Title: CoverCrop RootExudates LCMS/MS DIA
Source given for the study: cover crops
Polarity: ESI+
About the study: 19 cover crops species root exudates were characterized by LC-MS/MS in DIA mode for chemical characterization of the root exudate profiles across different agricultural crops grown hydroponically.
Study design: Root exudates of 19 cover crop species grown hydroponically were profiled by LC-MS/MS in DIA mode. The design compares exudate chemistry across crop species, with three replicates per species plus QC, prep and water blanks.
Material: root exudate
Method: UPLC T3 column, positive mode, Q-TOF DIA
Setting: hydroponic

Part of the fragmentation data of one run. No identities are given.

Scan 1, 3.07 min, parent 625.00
1. 77.039,1084
2. 84.045,1194
3. 84.081,767
4. 100.112,1219
5. 105.034,1626
6. 107.050,1287
7. 112.112,931
8. 130.051,2081
9. 212.129,1092
10. 242.175,656
11. 245.106,706
12. 260.129,1036
13. 265.191,587
14. 288.146,554
15. 305.158,10000
16. 306.161,1487
17. 319.137,1388
18. 393.247,854

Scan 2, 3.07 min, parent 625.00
1. 77.039,930
2. 84.045,1173
3. 84.082,665
4. 100.112,1181
5. 105.034,1692
6. 107.050,1139
7. 112.112,947
8. 130.050,2014
9. 212.128,1053
10. 242.175,621
11. 245.105,637
12. 260.129,984
13. 261.132,485
14. 265.191,608
15. 305.158,10000
16. 306.161,1456
17. 319.137,1060
18. 393.247,772

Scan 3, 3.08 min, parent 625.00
1. 77.039,823
2. 84.045,1234
3. 84.081,645
4. 100.112,1270
5. 105.034,1448
6. 107.050,1052
7. 112.112,873
8. 130.051,2170
9. 212.128,1147
10. 229.155,501
11. 242.175,701
12. 245.105,717
13. 260.128,961
14. 265.191,605
15. 305.158,10000
16. 306.160,1433
17. 319.137,1006
18. 393.246,734

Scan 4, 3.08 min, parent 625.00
1. 77.039,629
2. 84.045,1434
3. 84.082,622
4. 100.112,1285
5. 105.034,878
6. 107.049,909
7. 112.112,731
8. 130.050,2448
9. 212.129,1198
10. 229.153,496
11. 242.175,648
12. 245.106,702
13. 260.129,1012
14. 265.192,580
15. 305.158,10000
16. 306.161,1498
17. 319.138,935
18. 393.247,718

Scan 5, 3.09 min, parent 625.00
1. 77.039,504
2. 84.045,1616
3. 84.081,543
4. 100.113,1333
5. 105.034,487
6. 107.050,825
7. 112.113,731
8. 130.051,2891
9. 212.129,1469
10. 229.155,624
11. 242.176,663
12. 245.105,844
13. 260.129,1239
14. 265.193,538
15. 305.158,10000
16. 306.161,1426
17. 319.138,977
18. 393.247,769

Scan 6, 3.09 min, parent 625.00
1. 84.045,1599
2. 84.082,518
3. 100.112,1356
4. 107.050,759
5. 112.112,773
6. 130.051,2854
7. 152.068,489
8. 212.129,1489
9. 229.155,609
10. 242.175,651
11. 245.106,1213
12. 260.129,1594
13. 261.132,540
14. 265.191,500
15. 305.158,10000
16. 306.161,1414
17. 319.137,1042
18. 393.248,787

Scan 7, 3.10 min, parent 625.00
1. 84.045,1351
2. 84.082,517
3. 100.112,1057
4. 107.050,690
5. 112.112,735
6. 130.051,2332
7. 152.068,498
8. 212.129,1240
9. 229.155,468
10. 242.175,653
11. 245.106,1627
12. 260.129,2321
13. 261.132,662
14. 265.192,421
15. 305.158,10000
16. 306.161,1438
17. 319.137,995
18. 393.248,757

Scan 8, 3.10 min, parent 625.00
1. 84.045,901
2. 84.081,489
3. 100.113,832
4. 107.050,681
5. 112.112,778
6. 130.051,1619
7. 152.068,404
8. 212.129,876
9. 225.092,446
10. 242.176,699
11. 245.106,1882
12. 260.129,2620
13. 261.132,721
14. 265.192,408
15. 305.158,10000
16. 306.161,1418
17. 319.138,950
18. 393.247,812

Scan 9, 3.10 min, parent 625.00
1. 84.045,535
2. 84.082,494
3. 100.113,565
4. 107.050,760
5. 112.113,853
6. 130.051,1042
7. 202.045,400
8. 212.129,549
9. 225.092,468
10. 242.176,697
11. 245.106,1718
12. 260.129,2367
13. 261.132,657
14. 305.158,10000
15. 306.162,1442
16. 319.138,877
17. 393.248,803

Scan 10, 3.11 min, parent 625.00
1. 84.081,485
2. 107.050,745
3. 112.113,890
4. 130.051,542
5. 202.045,403
6. 242.176,670
7. 245.106,1266
8. 260.129,1696
9. 261.131,519
10. 305.158,10000
11. 306.162,1390
12. 319.137,839
13. 393.248,865

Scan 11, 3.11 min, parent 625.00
1. 84.081,474
2. 107.050,748
3. 112.112,831
4. 202.044,440
5. 242.175,645
6. 245.105,686
7. 260.129,1053
8. 261.132,433
9. 305.158,10000
10. 306.161,1406
11. 319.137,859
12. 393.247,917

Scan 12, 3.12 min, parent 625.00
1. 84.081,475
2. 107.050,717
3. 112.113,877
4. 202.044,428
5. 242.176,630
6. 260.129,633
7. 261.131,404
8. 305.158,10000
9. 306.161,1392
10. 319.137,1181
11. 393.248,944

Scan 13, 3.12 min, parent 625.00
1. 77.039,415
2. 84.081,425
3. 107.050,694
4. 112.112,894
5. 242.175,646
6. 261.131,543
7. 305.158,10000
8. 306.161,1345
9. 319.137,1619
10. 393.247,1048

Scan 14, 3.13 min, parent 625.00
1. 84.081,456
2. 107.050,704
3. 112.113,826
4. 242.175,640
5. 261.131,604
6. 305.158,10000
7. 306.161,1450
8. 319.137,2120
9. 393.247,1107

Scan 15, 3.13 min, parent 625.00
1. 107.050,633
2. 112.112,797
3. 242.175,604
4. 261.131,491
5. 305.158,10000
6. 306.161,1403
7. 319.137,1761
8. 393.247,1160

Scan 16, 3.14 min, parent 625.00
1. 107.050,537
2. 112.113,711
3. 242.175,476
4. 305.158,10000
5. 306.161,1481
6. 319.138,1056
7. 393.248,1292

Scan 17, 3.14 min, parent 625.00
1. 107.050,542
2. 112.112,624
3. 242.176,412
4. 305.158,10000
5. 305.335,443
6. 306.161,1709
7. 319.137,458
8. 393.247,1311

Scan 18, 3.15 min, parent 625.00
1. 107.050,523
2. 112.112,535
3. 305.158,10000
4. 306.162,1069
5. 393.248,1093

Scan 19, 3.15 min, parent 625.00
1. 107.050,883
2. 112.113,773
3. 242.175,459
4. 305.158,10000
5. 305.335,464
6. 306.161,1709
7. 393.248,1272

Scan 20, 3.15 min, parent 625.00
1. 107.050,1294
2. 112.112,1087
3. 138.066,479
4. 242.176,711
5. 305.158,10000
6. 306.161,1508
7. 393.247,1526

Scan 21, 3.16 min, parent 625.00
1. 77.039,439
2. 84.081,784
3. 100.112,420
4. 107.050,2064
5. 112.112,2168
6. 138.066,677
7. 141.067,430
8. 144.102,440
9. 208.063,547
10. 225.092,539
11. 242.175,1376
12. 288.145,493
13. 305.157,10000
14. 306.160,1433
15. 307.164,468
16. 393.247,2795
17. 394.249,534
18. 426.213,642

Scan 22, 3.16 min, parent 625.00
1. 84.081,1792
2. 100.113,957
3. 107.050,3367
4. 112.112,4741
5. 138.065,833
6. 141.067,847
7. 144.102,1016
8. 152.066,923
9. 208.062,1101
10. 212.128,907
11. 225.092,1260
12. 242.176,3091
13. 288.145,1202
14. 305.158,10000
15. 306.160,1738
16. 393.248,8613
17. 394.250,1584
18. 426.213,1605

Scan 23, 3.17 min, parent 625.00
1. 84.081,1729
2. 91.055,789
3. 100.113,930
4. 107.050,2166
5. 112.112,4661
6. 119.050,783
7. 144.102,1066
8. 208.062,981
9. 212.128,889
10. 225.092,1168
11. 242.176,3137
12. 288.145,1088
13. 305.158,3606
14. 306.160,798
15. 382.187,818
16. 393.247,10000
17. 394.250,2037
18. 426.212,1598

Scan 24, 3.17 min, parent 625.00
1. 84.081,1821
2. 91.055,818
3. 100.113,878
4. 107.050,1724
5. 112.113,4473
6. 119.050,770
7. 130.050,776
8. 144.102,1138
9. 208.062,994
10. 212.128,959
11. 225.092,1135
12. 242.176,3115
13. 288.145,1175
14. 305.158,1301
15. 382.187,790
16. 393.247,10000
17. 394.250,2083
18. 426.212,1647

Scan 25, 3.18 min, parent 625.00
1. 84.081,2642
2. 91.055,975
3. 100.112,1204
4. 107.050,1913
5. 112.112,5522
6. 119.050,894
7. 130.051,1129
8. 144.102,1531
9. 152.065,1012
10. 208.061,1248
11. 212.128,1387
12. 225.092,1409
13. 242.175,4326
14. 288.145,1700
15. 382.186,1086
16. 393.248,10000
17. 394.251,1984
18. 426.212,2397

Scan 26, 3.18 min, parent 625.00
1. 84.081,4448
2. 91.054,1711
3. 100.112,2079
4. 107.050,2991
5. 112.112,9189
6. 130.052,2123
7. 144.102,2693
8. 152.064,1552
9. 208.061,2352
10. 212.128,2448
11. 225.092,2313
12. 239.118,1519
13. 242.176,7373
14. 288.145,2788
15. 382.187,1759
16. 393.247,10000
17. 394.249,2113
18. 426.212,4470

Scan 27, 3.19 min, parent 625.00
1. 84.081,4614
2. 91.054,1481
3. 100.112,1946
4. 107.050,3081
5. 112.113,10000
6. 130.051,2056
7. 144.102,2771
8. 152.067,1509
9. 208.061,2493
10. 212.129,2834
11. 225.092,2375
12. 239.119,1509
13. 242.175,7729
14. 265.191,1562
15. 288.145,2976
16. 382.187,1785
17. 393.247,5806
18. 426.212,4771

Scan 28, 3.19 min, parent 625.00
1. 84.081,3989
2. 100.112,1932
3. 107.050,2428
4. 112.112,10000
5. 130.051,1892
6. 144.102,2411
7. 152.065,1550
8. 164.071,1394
9. 208.061,2157
10. 212.128,2435
11. 225.092,1963
12. 242.176,6216
13. 265.191,1469
14. 283.238,1600
15. 288.145,2688
16. 382.186,1555
17. 393.247,2939
18. 426.212,4275

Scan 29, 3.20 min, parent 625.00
1. 84.081,2991
2. 100.113,1876
3. 107.050,1993
4. 112.112,10000
5. 130.051,1595
6. 140.144,1110
7. 144.102,1854
8. 164.070,1060
9. 172.133,1046
10. 208.061,1698
11. 212.128,1870
12. 225.092,1337
13. 242.175,4246
14. 283.239,1677
15. 288.145,2007
16. 382.186,1268
17. 393.247,1307
18. 426.212,3140

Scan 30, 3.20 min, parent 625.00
1. 84.081,2457
2. 100.113,1729
3. 107.050,1624
4. 112.112,10000
5. 130.051,1454
6. 140.144,1044
7. 144.102,1573
8. 164.070,977
9. 172.133,1007
10. 208.061,1560
11. 212.128,1746
12. 225.091,1190
13. 239.119,940
14. 242.176,3347
15. 283.239,1737
16. 288.145,1573
17. 393.247,966
18. 426.212,2598

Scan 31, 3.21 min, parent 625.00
1. 84.081,2546
2. 100.112,1779
3. 107.050,1783
4. 112.112,10000
5. 130.051,1593
6. 140.144,1099
7. 144.102,1633
8. 164.071,1271
9. 167.062,1096
10. 172.133,1068
11. 208.061,1709
12. 212.128,1846
13. 225.092,1384
14. 239.119,1572
15. 242.175,3430
16. 283.238,1877
17. 288.145,1611
18. 426.212,2966

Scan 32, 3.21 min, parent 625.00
1. 84.081,3652
2. 100.113,2034
3. 107.050,2393
4. 112.112,10000
5. 130.051,2004
6. 136.076,1825
7. 144.102,2371
8. 152.063,1633
9. 167.063,1667
10. 208.062,2404
11. 212.128,2632
12. 225.092,2335
13. 239.119,2964
14. 242.176,4636
15. 283.238,1630
16. 288.144,2278
17. 426.213,4761
18. 455.116,2051

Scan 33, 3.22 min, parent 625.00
1. 84.081,6436
2. 107.050,3938
3. 112.112,10000
4. 127.041,3542
5. 130.051,2961
6. 144.102,4363
7. 152.063,3538
8. 179.085,3101
9. 181.065,3225
10. 182.074,3298
11. 208.061,3252
12. 212.128,3567
13. 225.092,4255
14. 239.119,5195
15. 242.176,6846
16. 288.145,4177
17. 426.213,9839
18. 455.117,4995

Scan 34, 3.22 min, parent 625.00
1. 84.081,5557
2. 107.050,2888
3. 112.113,4937
4. 127.041,3228
5. 144.102,3914
6. 152.063,3130
7. 153.070,2805
8. 179.085,3018
9. 181.065,3035
10. 182.074,3042
11. 208.062,2491
12. 212.129,2678
13. 225.092,3630
14. 239.119,3569
15. 242.176,5078
16. 288.145,3831
17. 426.213,10000
18. 455.117,4482

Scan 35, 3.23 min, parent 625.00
1. 84.081,5791
2. 107.050,3035
3. 112.113,3184
4. 144.102,3879
5. 152.063,2854
6. 153.070,2507
7. 167.062,2871
8. 179.085,2827
9. 181.065,2727
10. 182.074,2710
11. 225.092,3508
12. 239.119,2386
13. 242.176,4998
14. 288.145,4180
15. 306.156,2363
16. 426.213,10000
17. 427.216,2349
18. 455.117,3469

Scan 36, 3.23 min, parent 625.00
1. 84.081,6279
2. 107.050,3364
3. 112.112,2710
4. 144.102,4358
5. 152.063,2479
6. 167.062,3992
7. 179.085,2551
8. 181.065,2507
9. 182.074,2341
10. 225.092,3298
11. 242.176,5435
12. 288.145,4216
13. 377.178,2874
14. 380.216,2423
15. 382.187,2439
16. 426.213,10000
17. 427.216,2329
18. 455.117,2727

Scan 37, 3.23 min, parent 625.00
1. 84.081,6846
2. 91.055,2649
3. 107.050,4421
4. 112.113,3096
5. 144.102,4758
6. 167.062,5518
7. 177.139,2634
8. 179.085,2476
9. 190.123,3313
10. 225.092,3645
11. 242.175,6621
12. 275.147,2625
13. 288.145,4570
14. 377.179,4194
15. 380.216,2681
16. 382.187,3208
17. 392.216,2507
18. 426.213,10000

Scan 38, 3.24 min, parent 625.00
1. 84.081,8306
2. 91.055,3193
3. 107.050,6157
4. 112.039,2913
5. 112.113,3564
6. 144.102,5576
7. 167.061,6050
8. 177.139,3044
9. 190.123,5649
10. 225.092,3848
11. 242.176,8022
12. 275.147,3154
13. 288.145,5483
14. 377.178,5239
15. 382.187,3821
16. 392.216,3005
17. 393.245,3521
18. 426.213,10000

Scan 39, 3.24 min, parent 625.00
1. 84.081,8931
2. 91.054,3125
3. 107.050,8311
4. 112.040,3682
5. 112.113,3872
6. 144.102,5981
7. 167.061,4607
8. 177.139,2676
9. 190.123,7920
10. 225.093,4473
11. 242.176,9229
12. 275.147,3325
13. 288.145,5693
14. 377.177,5405
15. 380.215,3193
16. 382.187,4778
17. 393.245,4075
18. 426.212,10000

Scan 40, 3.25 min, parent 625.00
1. 84.081,7969
2. 91.054,2937
3. 107.050,10000
4. 112.040,2734
5. 112.113,3647
6. 119.049,2883
7. 144.102,5688
8. 167.062,3042
9. 190.123,7603
10. 225.092,4436
11. 242.175,7822
12. 275.147,2808
13. 288.145,5073
14. 377.178,4600
15. 380.215,3499
16. 382.187,4180
17. 393.246,4121
18. 426.212,8931

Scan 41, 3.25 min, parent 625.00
1. 84.081,6309
2. 91.055,2281
3. 107.050,10000
4. 112.112,2515
5. 119.050,2180
6. 144.102,4397
7. 184.074,2223
8. 190.123,4937
9. 225.092,3955
10. 242.176,5562
11. 275.147,2206
12. 288.144,4109
13. 377.178,3433
14. 380.216,2761
15. 382.187,3059
16. 389.180,1958
17. 393.245,3325
18. 426.212,8013

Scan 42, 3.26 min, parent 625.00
1. 84.081,6230
2. 107.050,10000
3. 112.112,2048
4. 119.049,1801
5. 144.102,4202
6. 184.074,2382
7. 190.123,3037
8. 225.092,3875
9. 242.176,4343
10. 275.147,2351
11. 288.144,4155
12. 306.156,2246
13. 377.178,3079
14. 380.216,2065
15. 382.188,2739
16. 393.246,2800
17. 426.213,9116
18. 427.216,2148

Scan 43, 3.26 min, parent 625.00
1. 84.081,6382
2. 107.050,9316
3. 112.113,2263
4. 144.102,4309
5. 184.075,2208
6. 190.124,2053
7. 225.092,3789
8. 242.176,3718
9. 275.148,2087
10. 288.145,4373
11. 306.156,2622
12. 363.163,1714
13. 377.179,3210
14. 380.216,1750
15. 382.188,2969
16. 393.246,2954
17. 426.214,10000
18. 427.216,2228

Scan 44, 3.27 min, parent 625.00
1. 84.081,7769
2. 91.054,1992
3. 107.050,8882
4. 112.113,2622
5. 144.102,4651
6. 184.074,1809
7. 225.092,4387
8. 242.175,4248
9. 270.136,1991
10. 275.147,1908
11. 288.145,4863
12. 306.156,2588
13. 363.163,1931
14. 377.178,3748
15. 382.187,3750
16. 393.247,3611
17. 426.213,10000
18. 427.215,2617

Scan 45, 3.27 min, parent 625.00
1. 84.081,8838
2. 91.054,2223
3. 107.050,7427
4. 112.113,3008
5. 144.102,5547
6. 169.077,2352
7. 204.981,2286
8. 225.092,4795
9. 242.176,4678
10. 270.136,2197
11. 288.145,5537
12. 306.156,2299
13. 363.163,2839
14. 377.178,5142
15. 382.186,4915
16. 393.246,6182
17. 426.213,10000
18. 427.213,2465

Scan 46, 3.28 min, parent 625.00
1. 84.081,8320
2. 91.055,2479
3. 107.050,5195
4. 112.112,2988
5. 119.050,2437
6. 144.102,5527
7. 169.077,2310
8. 197.097,2124
9. 204.981,2544
10. 225.093,4932
11. 242.176,4634
12. 288.145,4761
13. 357.019,2312
14. 363.162,2893
15. 377.178,5049
16. 382.186,5518
17. 393.247,10000
18. 426.213,7563

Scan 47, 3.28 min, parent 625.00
1. 84.081,5957
2. 91.054,1721
3. 107.050,2725
4. 112.112,1937
5. 119.050,2183
6. 144.102,3550
7. 204.982,1748
8. 225.093,3762
9. 242.176,2861
10. 288.145,3438
11. 348.163,1909
12. 363.163,2295
13. 377.177,3840
14. 382.187,3984
15. 385.973,1539
16. 393.247,10000
17. 394.249,2031
18. 426.213,4290

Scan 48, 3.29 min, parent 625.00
1. 84.081,5420
2. 91.055,1848
3. 107.050,2261
4. 112.112,1833
5. 119.050,2917
6. 144.102,3496
7. 197.097,1654
8. 204.981,1781
9. 225.092,3784
10. 242.176,2479
11. 288.145,3218
12. 348.163,2649
13. 363.163,2673
14. 377.178,3877
15. 382.187,3936
16. 393.248,10000
17. 394.249,2040
18. 426.213,4146

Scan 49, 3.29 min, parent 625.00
1. 84.081,8418
2. 91.055,2627
3. 107.050,2876
4. 112.112,2491
5. 119.050,4155
6. 144.102,5303
7. 197.096,2537
8. 204.981,2490
9. 225.093,5620
10. 242.176,3123
11. 288.145,4509
12. 348.163,3745
13. 363.163,4192
14. 377.178,5840
15. 382.186,5488
16. 393.247,10000
17. 394.249,2271
18. 426.212,5874

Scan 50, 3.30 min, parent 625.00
1. 84.081,10000
2. 91.055,2800
3. 107.050,3325
4. 112.112,2600
5. 119.050,3967
6. 144.102,6074
7. 197.096,2661
8. 204.982,2566
9. 225.092,6313
10. 242.175,3086
11. 270.137,2898
12. 288.145,5796
13. 348.164,3032
14. 363.163,5361
15. 377.178,7051
16. 382.186,7412
17. 393.246,6489
18. 426.212,6411

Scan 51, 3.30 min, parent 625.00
1. 84.081,10000
2. 91.054,2419
3. 107.050,2615
4. 112.112,2158
5. 119.050,2245
6. 144.102,5791
7. 152.064,1855
8. 197.096,2344
9. 225.093,4836
10. 242.176,2216
11. 270.136,2676
12. 288.145,5083
13. 349.182,2495
14. 363.163,4600
15. 377.178,5991
16. 382.187,8174
17. 393.246,2163
18. 426.213,4890

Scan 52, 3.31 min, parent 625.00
1. 84.081,10000
2. 91.055,1971
3. 107.050,2129
4. 112.113,1702
5. 144.102,6084
6. 152.063,1635
7. 197.097,1831
8. 204.981,1488
9. 225.092,3389
10. 270.136,2451
11. 288.145,5161
12. 349.183,3169
13. 363.163,4099
14. 377.178,4602
15. 382.186,9590
16. 383.189,2137
17. 426.213,4561
18. 427.210,1492

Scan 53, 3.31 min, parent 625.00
1. 84.081,10000
2. 91.055,1826
3. 107.050,2074
4. 112.112,1598
5. 144.102,5879
6. 152.063,1470
7. 197.096,1412
8. 204.981,1570
9. 225.092,3049
10. 270.135,2423
11. 288.145,5161
12. 349.184,4138
13. 363.163,3989
14. 377.177,3203
15. 382.186,9165
16. 383.190,1910
17. 426.213,5322
18. 427.213,1473

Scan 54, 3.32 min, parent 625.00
1. 84.081,10000
2. 91.055,1759
3. 107.050,2460
4. 144.102,6396
5. 152.063,1768
6. 178.084,1750
7. 204.981,1917
8. 225.093,3562
9. 270.135,2542
10. 288.145,5918
11. 349.184,6001
12. 357.019,1823
13. 363.163,4663
14. 377.177,2661
15. 382.187,8066
16. 385.972,1693
17. 426.213,7939
18. 427.214,2065

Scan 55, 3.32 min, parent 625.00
1. 84.081,9302
2. 107.050,2595
3. 144.102,6040
4. 152.063,1993
5. 178.084,1896
6. 204.981,2275
7. 213.091,1901
8. 225.092,4199
9. 270.136,2588
10. 288.145,5747
11. 349.184,9150
12. 357.019,2094
13. 363.163,5835
14. 377.178,2390
15. 382.186,5776
16. 385.972,2003
17. 426.213,10000
18. 427.215,2461

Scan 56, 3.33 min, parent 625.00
1. 84.081,6191
2. 107.050,2086
3. 144.102,3977
4. 152.063,1871
5. 204.981,1904
6. 213.092,1808
7. 225.093,3547
8. 270.136,1766
9. 288.145,4160
10. 349.184,10000
11. 350.188,1592
12. 357.019,1838
13. 363.163,5195
14. 377.178,1609
15. 382.187,3325
16. 385.972,1638
17. 426.213,7554
18. 427.216,1812

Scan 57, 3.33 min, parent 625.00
1. 84.081,3933
2. 107.050,1876
3. 112.112,1124
4. 135.045,1433
5. 144.102,2539
6. 152.063,1531
7. 204.981,1390
8. 213.091,1399
9. 225.093,2426
10. 270.136,1105
11. 288.145,2520
12. 349.184,10000
13. 350.187,1531
14. 357.019,1230
15. 363.163,3674
16. 382.186,1918
17. 385.972,1182
18. 426.213,4663

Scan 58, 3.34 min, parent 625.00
1. 84.081,2756
2. 107.050,1587
3. 112.113,813
4. 135.045,1375
5. 144.102,1682
6. 152.064,1134
7. 197.096,756
8. 204.981,781
9. 213.092,892
10. 225.094,1569
11. 270.136,697
12. 288.145,1691
13. 349.184,10000
14. 350.187,1515
15. 357.019,735
16. 363.164,2406
17. 382.187,1194
18. 426.213,2817

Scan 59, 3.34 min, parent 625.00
1. 84.081,1884
2. 107.050,1170
3. 112.113,640
4. 135.045,956
5. 144.102,1187
6. 152.064,853
7. 165.070,502
8. 197.096,547
9. 213.092,611
10. 225.095,1083
11. 270.138,527
12. 288.145,1165
13. 349.184,10000
14. 350.187,1503
15. 362.217,443
16. 363.163,1517
17. 382.187,833
18. 426.212,1803

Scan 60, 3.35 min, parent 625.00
1. 84.081,1501
2. 107.050,742
3. 112.113,466
4. 135.045,629
5. 144.102,902
6. 152.063,614
7. 197.096,420
8. 213.092,485
9. 225.094,822
10. 288.145,868
11. 349.184,10000
12. 350.188,1547
13. 362.217,455
14. 363.163,1143
15. 382.187,557
16. 426.213,1083
